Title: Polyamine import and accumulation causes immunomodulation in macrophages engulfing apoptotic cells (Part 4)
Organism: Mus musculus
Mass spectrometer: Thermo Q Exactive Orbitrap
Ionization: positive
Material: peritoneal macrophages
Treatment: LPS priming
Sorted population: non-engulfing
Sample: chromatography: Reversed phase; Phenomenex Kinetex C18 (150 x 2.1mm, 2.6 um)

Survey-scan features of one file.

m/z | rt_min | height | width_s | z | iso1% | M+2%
341.315 | 2.25 | 3.1e4 | 4 | - | - | -
200.200 | 2.25 | 2.5e4 | 2 | - | - | -
132.055 | 2.25 | 2.5e4 | 5 | - | - | -
162.066 | 2.25 | 2.2e4 | 10 | - | - | -
68.050 | 2.26 | 7.5e5 | 7 | - | - | -
86.061 | 2.26 | 1.4e5 | 16 | - | - | -
296.257 | 2.26 | 1.3e5 | 3 | 1 | 14 | -
102.075 | 2.26 | 7.9e4 | 4 | - | - | -
102.066 | 2.26 | 5.0e4 | 5 | - | - | -
388.210 | 2.26 | 4.9e4 | 2 | - | - | -
140.058 | 2.26 | 4.2e4 | 19 | - | - | -
836.591 | 2.26 | 3.8e4 | 1 | - | - | -
66.035 | 2.26 | 2.8e4 | 13 | - | - | -
142.088 | 2.26 | 2.2e4 | 13 | - | - | -
239.132 | 2.26 | 2.1e4 | 22 | - | - | -
80.050 | 2.26 | 3.5e5 | 9 | 1 | 4 | -
198.087 | 2.26 | 8.2e4 | 7 | - | - | -
82.066 | 2.26 | 5.2e4 | 11 | - | - | -
106.050 | 2.26 | 3.6e4 | 4 | - | - | -
140.071 | 2.26 | 2.2e4 | 8 | - | - | -
155.101 | 2.26 | 2.0e4 | 24 | - | - | -
140.077 | 2.27 | 8.4e4 | 15 | - | - | -
748.539 | 2.27 | 4.8e4 | 1 | - | - | -
142.086 | 2.27 | 4.0e4 | 30 | - | - | -
792.564 | 2.27 | 3.8e4 | 2 | - | - | -
139.061 | 2.27 | 3.0e4 | 5 | - | - | -
122.071 | 2.27 | 1.1e6 | 18 | 1 | 6 | -
72.045 | 2.27 | 1.0e6 | 19 | 1 | 3 | -
74.061 | 2.27 | 9.3e5 | 7 | - | - | -
75.056 | 2.27 | 6.8e5 | 6 | - | - | -
90.055 | 2.27 | 5.9e5 | 4 | - | - | -
115.050 | 2.27 | 5.7e5 | 9 | - | - | -
114.074 | 2.27 | 5.1e5 | 18 | 1 | 5 | 18
131.081 | 2.27 | 4.7e5 | 15 | 1 | 6 | 3
84.056 | 2.27 | 4.7e5 | 13 | - | - | -
399.249 | 2.27 | 4.1e5 | 2 | 1 | 22 | -
110.071 | 2.27 | 4.1e5 | 28 | - | - | -
118.050 | 2.27 | 3.9e5 | 16 | 1 | 5 | -
74.048 | 2.27 | 3.4e5 | 4 | - | - | -
136.087 | 2.27 | 3.3e5 | 15 | 1 | 8 | -
103.050 | 2.27 | 2.9e5 | 16 | - | - | -
161.082 | 2.27 | 2.9e5 | 18 | - | - | -
112.087 | 2.27 | 2.7e5 | 18 | - | - | -
156.076 | 2.27 | 2.6e5 | 18 | 1 | 8 | -
87.092 | 2.27 | 2.5e5 | 3 | - | - | -
84.045 | 2.27 | 2.4e5 | 16 | - | - | -
135.079 | 2.27 | 2.3e5 | 24 | - | - | -
102.055 | 2.27 | 1.9e5 | 14 | - | - | -
82.053 | 2.27 | 1.8e5 | 20 | - | - | -
69.045 | 2.27 | 1.8e5 | 11 | - | - | -
73.040 | 2.27 | 1.5e5 | 7 | - | - | -
115.087 | 2.27 | 1.5e5 | 3 | - | - | -
116.058 | 2.27 | 1.4e5 | 4 | - | - | -
128.118 | 2.27 | 1.4e5 | 3 | - | - | -
133.061 | 2.27 | 1.1e5 | 4 | - | - | -
127.087 | 2.27 | 1.1e5 | 14 | - | - | -
150.066 | 2.27 | 1.1e5 | 14 | - | - | -
140.045 | 2.27 | 1.1e5 | 7 | - | - | -
134.071 | 2.27 | 1.1e5 | 12 | - | - | -
444.307 | 2.27 | 1.0e5 | 2 | - | - | -
88.040 | 2.27 | 1.0e5 | 9 | - | - | -
177.077 | 2.27 | 9.9e4 | 18 | - | - | -
92.035 | 2.27 | 9.9e4 | 4 | - | - | -
156.040 | 2.27 | 9.4e4 | 4 | - | - | -
218.103 | 2.27 | 9.1e4 | 17 | - | - | -
140.076 | 2.27 | 8.8e4 | 11 | - | - | -
151.098 | 2.27 | 8.7e4 | 16 | - | - | -
84.032 | 2.27 | 8.1e4 | 4 | - | - | -
70.066 | 2.27 | 8.0e4 | 18 | - | - | -
160.096 | 2.27 | 7.8e4 | 21 | - | - | -
123.067 | 2.27 | 7.7e4 | 16 | - | - | -
113.067 | 2.27 | 7.4e4 | 1 | - | - | -
168.076 | 2.27 | 7.4e4 | 13 | - | - | -
158.092 | 2.27 | 7.1e4 | 14 | - | - | -
191.092 | 2.27 | 7.1e4 | 12 | - | - | -
704.513 | 2.27 | 7.0e4 | 2 | - | - | -
126.079 | 2.27 | 6.6e4 | 5 | - | - | -
193.108 | 2.27 | 6.6e4 | 2 | - | - | -
660.487 | 2.27 | 6.4e4 | 2 | - | - | -
195.087 | 2.27 | 6.2e4 | 4 | - | - | -
130.086 | 2.27 | 6.0e4 | 28 | - | - | -
145.061 | 2.27 | 5.8e4 | 5 | - | - | -
181.108 | 2.27 | 5.6e4 | 16 | - | - | -
157.060 | 2.27 | 5.3e4 | 7 | - | - | -
134.045 | 2.27 | 5.2e4 | 4 | - | - | -
111.079 | 2.27 | 5.0e4 | 16 | - | - | -
128.082 | 2.27 | 4.8e4 | 5 | - | - | -
132.055 | 2.27 | 4.4e4 | 6 | - | - | -
86.037 | 2.27 | 4.4e4 | 7 | - | - | -
181.071 | 2.27 | 4.3e4 | 4 | - | - | -
151.061 | 2.27 | 3.7e4 | 10 | - | - | -
188.092 | 2.27 | 3.7e4 | 9 | - | - | -
488.356 | 2.27 | 3.7e4 | 2 | - | - | -
142.097 | 2.27 | 3.7e4 | 18 | - | - | -
128.107 | 2.27 | 3.6e4 | 20 | - | - | -
160.079 | 2.27 | 3.5e4 | 4 | - | - | -
184.071 | 2.27 | 3.3e4 | 8 | - | - | -
86.097 | 2.27 | 3.1e4 | 12 | - | - | -
127.074 | 2.27 | 3.1e4 | 2 | - | - | -
532.382 | 2.27 | 3.0e4 | 1 | - | - | -
125.107 | 2.27 | 2.8e4 | 4 | - | - | -
204.087 | 2.27 | 2.8e4 | 7 | - | - | -
206.103 | 2.27 | 2.8e4 | 8 | - | - | -
104.071 | 2.27 | 2.8e4 | 10 | - | - | -
126.030 | 2.27 | 2.7e4 | 10 | - | - | -
137.058 | 2.27 | 2.6e4 | 8 | - | - | -
205.108 | 2.27 | 2.6e4 | 13 | - | - | -
127.106 | 2.27 | 2.6e4 | 3 | - | - | -
170.092 | 2.27 | 2.6e4 | 9 | - | - | -
158.056 | 2.27 | 2.6e4 | 12 | - | - | -
190.108 | 2.27 | 2.6e4 | 14 | - | - | -
576.408 | 2.27 | 2.5e4 | 2 | - | - | -
167.129 | 2.27 | 2.3e4 | 16 | - | - | -
155.069 | 2.27 | 2.3e4 | 19 | - | - | -
141.102 | 2.27 | 2.1e4 | 4 | - | - | -
160.087 | 2.27 | 2.1e4 | 4 | - | - | -
168.125 | 2.27 | 2.1e4 | 10 | - | - | -
89.060 | 2.27 | 2.0e4 | 10 | - | - | -
95.061 | 2.28 | 8.4e5 | 3 | - | - | -
124.051 | 2.28 | 7.8e5 | 5 | 1 | 5 | 2
108.056 | 2.28 | 1.6e5 | 9 | - | - | -
160.074 | 2.28 | 1.2e5 | 14 | - | - | -
175.097 | 2.28 | 8.0e4 | 14 | - | - | -
147.066 | 2.28 | 5.2e4 | 2 | - | - | -
178.084 | 2.28 | 4.9e4 | 15 | - | - | -
113.074 | 2.28 | 4.8e4 | 7 | - | - | -
113.076 | 2.28 | 3.3e4 | 6 | - | - | -
173.082 | 2.28 | 3.2e4 | 5 | - | - | -
130.061 | 2.28 | 2.6e4 | 16 | - | - | -
155.081 | 2.28 | 2.3e4 | 19 | - | - | -
125.035 | 2.28 | 2.3e4 | 7 | - | - | -
207.087 | 2.28 | 2.1e4 | 13 | - | - | -
140.089 | 2.29 | 6.2e4 | 9 | - | - | -
616.461 | 2.29 | 4.3e4 | 3 | - | - | -
140.090 | 2.29 | 3.2e4 | 9 | - | - | -
400.304 | 2.29 | 2.2e4 | 1 | - | - | -
444.330 | 2.29 | 2.1e4 | 1 | - | - | -
123.055 | 2.29 | 3.3e5 | 18 | - | - | -
339.344 | 2.29 | 2.2e5 | 5 | 1 | 14 | -
572.435 | 2.29 | 5.6e4 | 2 | - | - | -
119.060 | 2.29 | 4.7e4 | 3 | - | - | -
151.074 | 2.29 | 4.3e4 | 18 | - | - | -
306.263 | 2.29 | 2.3e4 | 2 | - | - | -
528.409 | 2.30 | 3.8e4 | 2 | - | - | -
484.383 | 2.30 | 2.9e4 | 2 | - | - | -
440.356 | 2.30 | 2.5e4 | 4 | - | - | -
338.340 | 2.32 | 9.8e5 | 5 | - | - | -
68.050 | 2.32 | 7.1e5 | 2 | - | - | -
109.040 | 2.32 | 5.1e4 | 14 | - | - | -
180.076 | 2.32 | 4.3e4 | 13 | - | - | -
396.331 | 2.32 | 3.6e4 | 2 | - | - | -
74.061 | 2.32 | 6.4e5 | 2 | - | - | -
203.142 | 2.32 | 1.2e5 | 4 | - | - | -
308.278 | 2.32 | 1.0e5 | 2 | 1 | 15 | -
172.071 | 2.32 | 7.1e4 | 4 | - | - | -
352.305 | 2.32 | 7.0e4 | 3 | - | - | -
502.346 | 2.32 | 6.7e4 | 2 | - | - | -
211.082 | 2.32 | 5.5e4 | 4 | - | - | -
524.358 | 2.32 | 4.9e4 | 1 | - | - | -
162.090 | 2.32 | 4.7e4 | 12 | - | - | -
182.092 | 2.32 | 3.7e4 | 9 | - | - | -
170.056 | 2.32 | 3.7e4 | 2 | - | - | -
138.085 | 2.32 | 3.2e4 | 20 | - | - | -
102.068 | 2.32 | 3.0e4 | 6 | - | - | -
664.507 | 2.32 | 2.5e4 | 7 | - | - | -
143.045 | 2.32 | 2.4e4 | 13 | - | - | -
186.087 | 2.32 | 2.4e4 | 4 | - | - | -
124.093 | 2.32 | 2.3e4 | 13 | - | - | -
209.103 | 2.32 | 2.0e4 | 7 | - | - | -
194.139 | 2.32 | 2.0e4 | 3 | - | - | -
136.050 | 2.34 | 6.6e4 | 14 | - | - | -
180.089 | 2.34 | 5.5e4 | 18 | - | - | -
176.093 | 2.34 | 5.4e4 | 12 | - | - | -
128.071 | 2.34 | 5.3e4 | 21 | - | - | -
480.334 | 2.34 | 4.6e4 | 2 | 2 | 61 | -
210.127 | 2.34 | 4.3e4 | 19 | - | - | -
898.606 | 2.34 | 4.3e4 | 1 | - | - | -
291.252 | 2.34 | 4.2e4 | 2 | - | - | -
140.074 | 2.34 | 4.1e4 | 3 | - | - | -
336.309 | 2.34 | 3.0e4 | 2 | - | - | -
167.100 | 2.34 | 2.7e4 | 8 | - | - | -
184.108 | 2.34 | 2.6e4 | 8 | - | - | -
74.097 | 2.34 | 1.5e6 | 3 | - | - | -
84.058 | 2.34 | 5.4e5 | 2 | 1 | 5 | -
75.056 | 2.34 | 4.5e5 | 5 | - | - | -
163.132 | 2.34 | 1.3e5 | 21 | 1 | 12 | -
73.053 | 2.34 | 1.2e5 | 11 | - | - | -
114.055 | 2.34 | 6.1e4 | 30 | - | - | -
854.581 | 2.34 | 4.7e4 | 2 | 1 | 43 | -
810.553 | 2.34 | 4.7e4 | 2 | 1 | 53 | -
102.066 | 2.34 | 4.3e4 | 9 | - | - | -
174.112 | 2.34 | 4.1e4 | 28 | - | - | -
107.071 | 2.34 | 3.5e4 | 21 | - | - | -
108.068 | 2.34 | 3.2e4 | 17 | - | - | -
79.042 | 2.34 | 2.5e4 | 8 | - | - | -
116.045 | 2.34 | 2.4e4 | 4 | - | - | -
372.346 | 2.34 | 2.3e4 | 2 | - | - | -
116.054 | 2.34 | 2.0e4 | 9 | - | - | -
95.061 | 2.35 | 8.7e5 | 13 | - | - | -
68.050 | 2.35 | 6.9e5 | 2 | - | - | -
112.051 | 2.35 | 4.7e5 | 14 | - | - | -
403.231 | 2.35 | 1.3e5 | 2 | 1 | 25 | -
766.528 | 2.35 | 6.3e4 | 3 | 1 | 43 | -
144.065 | 2.35 | 6.2e4 | 23 | - | - | -
101.048 | 2.35 | 5.9e4 | 4 | - | - | -
448.289 | 2.35 | 5.0e4 | 2 | - | - | -
280.263 | 2.35 | 5.0e4 | 3 | - | - | -
155.129 | 2.35 | 3.4e4 | 9 | - | - | -
98.080 | 2.35 | 3.2e4 | 4 | - | - | -
152.118 | 2.35 | 3.1e4 | 7 | - | - | -
139.123 | 2.35 | 2.9e4 | 9 | - | - | -
87.044 | 2.35 | 2.2e4 | 20 | - | - | -
144.102 | 2.35 | 2.1e4 | 9 | - | - | -
159.076 | 2.35 | 4.6e5 | 23 | - | - | -
125.071 | 2.35 | 2.6e5 | 30 | 1 | 7 | -
153.089 | 2.35 | 2.0e5 | 28 | - | - | -
158.081 | 2.35 | 1.2e5 | 24 | - | - | -
298.273 | 2.35 | 7.9e4 | 3 | - | - | -
140.076 | 2.35 | 7.4e4 | 6 | - | - | -
86.037 | 2.35 | 5.8e4 | 5 | - | - | -
343.330 | 2.35 | 4.6e4 | 2 | - | - | -
153.077 | 2.35 | 3.7e4 | 16 | - | - | -
140.118 | 2.35 | 3.7e4 | 8 | - | - | -
165.089 | 2.35 | 3.6e4 | 17 | - | - | -
125.095 | 2.35 | 3.3e4 | 3 | - | - | -
183.087 | 2.35 | 3.2e4 | 5 | - | - | -
114.103 | 2.35 | 2.1e4 | 13 | - | - | -
176.118 | 2.35 | 2.0e4 | 8 | - | - | -
722.503 | 2.36 | 6.5e4 | 3 | 1 | 45 | -
678.477 | 2.37 | 8.3e4 | 3 | 1 | 37 | -
125.084 | 2.37 | 5.7e4 | 23 | - | - | -
74.061 | 2.37 | 4.4e5 | 2 | - | - | -
634.451 | 2.37 | 7.3e4 | 3 | 1 | 45 | -
322.294 | 2.37 | 3.1e4 | 5 | - | - | -
170.117 | 2.37 | 2.6e4 | 2 | - | - | -
181.084 | 2.37 | 2.3e4 | 13 | - | - | -
140.077 | 2.38 | 6.2e4 | 8 | - | - | -
590.425 | 2.38 | 7.7e4 | 2 | 1 | 43 | -
530.346 | 2.38 | 6.0e4 | 2 | 1 | 33 | -
502.315 | 2.38 | 5.0e4 | 2 | 1 | 34 | -
278.247 | 2.38 | 2.8e4 | 2 | - | - | -
99.059 | 2.38 | 2.1e4 | 5 | - | - | -
85.061 | 2.38 | 2.0e4 | 2 | - | - | -
144.982 | 2.39 | 3.6e5 | 10 | 1 | 6 | -
502.372 | 2.39 | 8.3e4 | 2 | 1 | 18 | -
546.398 | 2.39 | 7.0e4 | 2 | 1 | 33 | -
458.346 | 2.39 | 5.9e4 | 3 | - | - | -
110.522 | 2.39 | 2.4e4 | 7 | - | - | -
130.533 | 2.39 | 2.3e4 | 5 | - | - | -
414.320 | 2.40 | 4.0e4 | 2 | - | - | -
80.038 | 2.40 | 2.0e4 | 3 | - | - | -
480.156 | 2.41 | 1.1e5 | 2 | 1 | 34 | -
463.129 | 2.41 | 8.6e4 | 2 | 1 | 39 | 27
172.133 | 2.41 | 3.3e4 | 4 | - | - | -
223.063 | 2.41 | 2.7e4 | 2 | - | - | -
370.294 | 2.41 | 2.6e4 | 2 | - | - | -
182.985 | 2.41 | 5.0e5 | 1 | - | - | -
199.987 | 2.41 | 2.6e5 | 2 | - | - | -
445.118 | 2.41 | 2.3e4 | 1 | - | - | -
105.043 | 2.42 | 1.7e5 | 5 | - | - | -
97.053 | 2.42 | 2.2e4 | 15 | - | - | -
71.061 | 2.42 | 1.4e6 | 1 | - | - | -
68.050 | 2.42 | 5.2e5 | 2 | - | - | -
526.291 | 2.42 | 5.2e4 | 4 | - | - | -
86.037 | 2.42 | 3.5e4 | 4 | - | - | -
178.108 | 2.42 | 3.5e4 | 4 | - | - | -
136.076 | 2.42 | 2.3e4 | 5 | - | - | -
74.061 | 2.43 | 5.2e5 | 6 | - | - | -
100.076 | 2.43 | 7.2e4 | 4 | - | - | -
180.100 | 2.43 | 3.3e4 | 4 | - | - | -
93.045 | 2.44 | 4.0e4 | 2 | - | - | -
189.113 | 2.44 | 2.3e4 | 14 | - | - | -
100.059 | 2.45 | 1.2e5 | 8 | - | - | -
99.059 | 2.45 | 2.4e4 | 3 | - | - | -
115.123 | 2.45 | 2.0e4 | 22 | - | - | -
68.050 | 2.45 | 4.9e5 | 5 | - | - | -
228.231 | 2.45 | 6.0e4 | 2 | - | - | -
113.067 | 2.45 | 4.6e4 | 6 | - | - | -
86.037 | 2.45 | 4.1e4 | 11 | - | - | -
83.070 | 2.45 | 3.7e4 | 6 | - | - | -
106.050 | 2.45 | 2.8e4 | 8 | - | - | -
100.076 | 2.47 | 8.2e4 | 10 | - | - | -
378.320 | 2.48 | 1.2e5 | 2 | 1 | 24 | -
703.573 | 2.48 | 1.1e5 | 38 | - | - | -
254.247 | 2.48 | 5.1e5 | 2 | 1 | 16 | -
94.066 | 2.48 | 2.5e4 | 4 | - | - | -
733.551 | 2.48 | 2.4e4 | 3 | - | - | -
538.161 | 2.49 | 2.0e4 | 8 | - | - | -
688.518 | 2.51 | 2.7e4 | 2 | - | - | -
100.040 | 2.51 | 5.6e5 | 9 | - | - | -
140.077 | 2.51 | 7.7e4 | 3 | - | - | -
113.075 | 2.51 | 6.2e4 | 6 | - | - | -
124.083 | 2.51 | 6.0e4 | 2 | - | - | -
600.466 | 2.51 | 5.7e4 | 3 | 1 | 29 | -
644.492 | 2.51 | 5.1e4 | 2 | 1 | 42 | -
503.294 | 2.51 | 4.0e4 | 5 | - | - | -
99.059 | 2.51 | 3.2e4 | 3 | - | - | -
99.052 | 2.51 | 2.7e4 | 11 | - | - | -
537.164 | 2.51 | 2.3e4 | 9 | - | - | -
83.056 | 2.52 | 7.2e4 | 3 | - | - | -
83.067 | 2.52 | 6.0e4 | 1 | - | - | -
83.040 | 2.52 | 2.3e4 | 6 | - | - | -
259.205 | 2.53 | 2.7e4 | 2 | - | - | -
72.069 | 2.53 | 1.4e6 | 2 | - | - | -
68.050 | 2.53 | 5.9e5 | 4 | - | - | -
502.291 | 2.53 | 1.2e5 | 6 | - | - | -
556.440 | 2.53 | 5.8e4 | 3 | 1 | 31 | -
725.527 | 2.53 | 2.0e4 | 16 | - | - | -
74.097 | 2.54 | 1.0e6 | 24 | - | - | -
280.262 | 2.54 | 4.1e5 | 3 | 1 | 17 | -
512.414 | 2.54 | 6.5e4 | 2 | 1 | 31 | -
124.083 | 2.54 | 5.2e4 | 6 | - | - | -
263.236 | 2.54 | 2.0e4 | 3 | - | - | -
95.061 | 2.55 | 7.3e5 | 4 | - | - | -
74.061 | 2.55 | 4.3e5 | 6 | - | - | -
468.388 | 2.55 | 6.5e4 | 3 | 1 | 34 | -
536.164 | 2.55 | 5.9e4 | 10 | - | - | -
242.247 | 2.55 | 4.7e4 | 2 | - | - | -
424.362 | 2.56 | 6.4e4 | 2 | 1 | 30 | -
132.055 | 2.56 | 4.7e4 | 4 | - | - | -
121.076 | 2.56 | 4.5e4 | 2 | - | - | -
336.325 | 2.56 | 4.1e4 | 3 | - | - | -
162.066 | 2.56 | 3.4e4 | 2 | - | - | -
118.065 | 2.56 | 3.0e4 | 2 | - | - | -
162.085 | 2.56 | 2.7e4 | 24 | - | - | -
176.081 | 2.56 | 2.0e4 | 10 | - | - | -
163.097 | 2.56 | 9.6e5 | 9 | - | - | -
380.336 | 2.56 | 9.0e4 | 2 | 1 | 32 | -
530.286 | 2.56 | 4.4e4 | 4 | 1 | 43 | -
811.599 | 2.56 | 2.5e4 | 20 | - | - | -
811.664 | 2.56 | 2.4e4 | 6 | - | - | -
705.580 | 2.56 | 2.3e4 | 3 | - | - | -
809.585 | 2.56 | 2.2e4 | 23 | - | - | -
336.310 | 2.57 | 7.5e4 | 2 | 1 | 26 | -
364.341 | 2.57 | 2.4e4 | 2 | - | - | -
319.283 | 2.58 | 2.6e4 | 2 | - | - | -
101.071 | 2.58 | 1.3e6 | 2 | - | - | -
724.525 | 2.58 | 3.9e4 | 25 | - | - | -
422.346 | 2.58 | 2.6e4 | 2 | - | - | -
790.619 | 2.58 | 2.4e4 | 29 | - | - | -
186.087 | 2.58 | 2.1e4 | 4 | - | - | -
352.320 | 2.59 | 7.0e4 | 3 | 1 | 18 | -
123.067 | 2.60 | 3.8e4 | 4 | - | - | -
397.377 | 2.60 | 2.4e4 | 3 | - | - | -
71.061 | 2.61 | 1.2e6 | 4 | - | - | -
84.064 | 2.62 | 1.4e6 | 2 | - | - | -
704.576 | 2.62 | 5.3e4 | 26 | - | - | -
528.307 | 2.62 | 3.4e4 | 4 | - | - | -
759.569 | 2.62 | 2.4e4 | 51 | - | - | -
268.262 | 2.63 | 1.4e5 | 2 | 1 | 22 | -
81.048 | 2.63 | 4.4e4 | 7 | - | - | -
95.061 | 2.64 | 4.6e5 | 2 | - | - | -
112.051 | 2.64 | 3.4e5 | 13 | - | - | -
420.330 | 2.64 | 2.8e4 | 2 | - | - | -
95.061 | 2.66 | 5.7e5 | 8 | - | - | -
124.083 | 2.66 | 5.4e4 | 6 | - | - | -
82.066 | 2.66 | 3.4e4 | 13 | - | - | -
554.174 | 2.67 | 4.5e5 | 2 | 1 | 50 | 37
371.100 | 2.67 | 9.7e4 | 3 | 1 | 28 | 13
582.206 | 2.67 | 6.0e4 | 2 | 1 | 58 | 35
223.063 | 2.67 | 3.5e4 | 3 | - | - | -
537.148 | 2.67 | 3.2e4 | 2 | - | - | -
519.137 | 2.67 | 2.5e4 | 2 | - | - | -
559.130 | 2.67 | 2.4e4 | 2 | - | - | -
269.098 | 2.67 | 5.7e4 | 2 | - | - | -
131.533 | 2.69 | 3.9e4 | 2 | - | - | -
82.053 | 2.69 | 9.8e4 | 5 | - | - | -
71.061 | 2.70 | 1.2e6 | 4 | - | - | -
76.040 | 2.70 | 1.2e6 | 2 | - | - | -
74.061 | 2.70 | 3.3e5 | 7 | - | - | -
140.076 | 2.70 | 5.0e4 | 7 | - | - | -
450.377 | 2.70 | 4.8e5 | 2 | 1 | 27 | -
83.069 | 2.70 | 4.7e4 | 3 | - | - | -
478.409 | 2.70 | 4.6e4 | 2 | 1 | 24 | -
83.052 | 2.70 | 4.5e4 | 2 | - | - | -
83.069 | 2.70 | 3.3e4 | 6 | - | - | -
83.082 | 2.70 | 3.1e4 | 3 | - | - | -
433.351 | 2.70 | 2.8e4 | 3 | - | - | -
84.067 | 2.70 | 2.8e4 | 3 | - | - | -
526.429 | 2.70 | 2.2e4 | 2 | - | - | -
113.068 | 2.72 | 4.2e4 | 2 | - | - | -
113.067 | 2.72 | 4.0e4 | 6 | - | - | -
124.083 | 2.74 | 6.6e4 | 4 | - | - | -
81.043 | 2.74 | 5.9e4 | 5 | - | - | -
140.077 | 2.74 | 5.8e4 | 4 | - | - | -
112.051 | 2.74 | 2.7e5 | 2 | - | - | -
784.581 | 2.74 | 4.0e4 | 6 | - | - | -
762.597 | 2.74 | 2.5e4 | 29 | - | - | -
72.045 | 2.77 | 5.2e5 | 4 | - | - | -
112.051 | 2.77 | 3.4e5 | 2 | - | - | -
256.263 | 2.78 | 1.0e5 | 3 | 1 | 23 | -
132.055 | 2.80 | 3.3e4 | 3 | - | - | -
118.065 | 2.80 | 2.0e4 | 2 | - | - | -
110.522 | 2.80 | 2.3e4 | 2 | - | - | -
68.050 | 2.81 | 4.9e5 | 6 | - | - | -
563.549 | 2.82 | 5.9e4 | 2 | 1 | 39 | -
265.252 | 2.82 | 5.2e4 | 2 | - | - | -
136.062 | 2.82 | 5.0e4 | 8 | - | - | -
336.325 | 2.82 | 3.6e4 | 3 | - | - | -
127.061 | 2.82 | 2.0e4 | 3 | - | - | -
